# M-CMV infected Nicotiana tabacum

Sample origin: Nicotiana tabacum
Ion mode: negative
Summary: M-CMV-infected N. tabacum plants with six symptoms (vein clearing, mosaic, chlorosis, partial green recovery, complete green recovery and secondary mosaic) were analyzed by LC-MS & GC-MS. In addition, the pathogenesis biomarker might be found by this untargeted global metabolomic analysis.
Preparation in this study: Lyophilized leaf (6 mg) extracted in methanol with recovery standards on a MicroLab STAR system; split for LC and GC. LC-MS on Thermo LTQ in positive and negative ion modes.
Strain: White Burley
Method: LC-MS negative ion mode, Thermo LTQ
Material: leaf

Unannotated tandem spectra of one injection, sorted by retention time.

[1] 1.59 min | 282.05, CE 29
strong (>30%): 149.91
medium (5-30%): 150.95
weak (<5%): 132.87

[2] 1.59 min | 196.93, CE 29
strong (>30%): 61.64

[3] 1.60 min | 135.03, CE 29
strong (>30%): 133.88
medium (5-30%): 134.85

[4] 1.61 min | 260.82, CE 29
strong (>30%): 174.89 217.09
weak (<5%): 136.84 242.56 243.21

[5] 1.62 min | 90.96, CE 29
strong (>30%): 90.78
weak (<5%): 88.98

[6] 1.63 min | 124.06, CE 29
strong (>30%): 61.67 79.42
medium (5-30%): 123.86
weak (<5%): 91.86 103.88 104.91 105.93

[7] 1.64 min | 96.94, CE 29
strong (>30%): 96.91
weak (<5%): 52.69

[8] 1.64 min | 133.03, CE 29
strong (>30%): 132.85
weak (<5%): 114.86

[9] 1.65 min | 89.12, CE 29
strong (>30%): 88.81
weak (<5%): 74.84

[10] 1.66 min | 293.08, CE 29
strong (>30%): 130.78
medium (5-30%): 112.84 118.81 131.91 173.06
weak (<5%): 84.97 100.79 128.94 160.91 178.99

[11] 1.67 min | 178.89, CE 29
strong (>30%): 132.95 134.92 142.91 160.77
medium (5-30%): 88.88 116.87 118.97 130.70 134.29 148.78

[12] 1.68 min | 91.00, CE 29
strong (>30%): 90.76
weak (<5%): 72.97

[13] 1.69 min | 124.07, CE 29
strong (>30%): 61.66 79.73
medium (5-30%): 79.13 104.89 123.76
weak (<5%): 59.74 91.93 92.67 103.89 105.91

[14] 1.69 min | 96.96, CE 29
strong (>30%): 96.74
weak (<5%): 52.76

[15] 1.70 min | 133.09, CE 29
strong (>30%): 132.89
weak (<5%): 114.90

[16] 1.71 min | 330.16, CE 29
strong (>30%): 312.20
medium (5-30%): 313.26
weak (<5%): 149.91 300.27

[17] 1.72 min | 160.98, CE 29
strong (>30%): 116.74
medium (5-30%): 100.84 130.75
weak (<5%): 72.83 84.79 96.76 112.66 132.35 132.95 160.93

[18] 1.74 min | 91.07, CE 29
strong (>30%): 90.81
medium (5-30%): 89.92

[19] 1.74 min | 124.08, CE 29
strong (>30%): 61.71 79.65
medium (5-30%): 104.79 123.73
weak (<5%): 59.92 91.59 92.88 104.07

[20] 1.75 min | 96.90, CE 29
strong (>30%): 96.73
weak (<5%): 52.71

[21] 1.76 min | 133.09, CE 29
strong (>30%): 132.96
weak (<5%): 114.96

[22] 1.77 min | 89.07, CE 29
strong (>30%): 88.72
medium (5-30%): 87.80

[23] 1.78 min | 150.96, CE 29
strong (>30%): 150.85
medium (5-30%): 98.88 99.95 106.66 118.78 122.05 130.90 131.77 132.96
weak (<5%): 88.76

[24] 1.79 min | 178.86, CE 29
strong (>30%): 132.96 134.70 142.94 160.94
medium (5-30%): 88.74 112.80 118.80 130.90 133.86 148.70

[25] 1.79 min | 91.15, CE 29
strong (>30%): 90.83
weak (<5%): 60.90 71.94 76.88 89.12

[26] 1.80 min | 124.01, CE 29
strong (>30%): 61.77 79.47
medium (5-30%): 104.72 123.88
weak (<5%): 59.77 92.78 103.88 105.86

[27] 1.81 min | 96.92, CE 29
strong (>30%): 96.63
weak (<5%): 52.66

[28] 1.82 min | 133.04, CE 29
strong (>30%): 132.99
weak (<5%): 115.00

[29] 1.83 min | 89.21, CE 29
strong (>30%): 88.66
medium (5-30%): 87.80

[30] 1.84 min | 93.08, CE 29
strong (>30%): 92.86
weak (<5%): 60.91 73.88
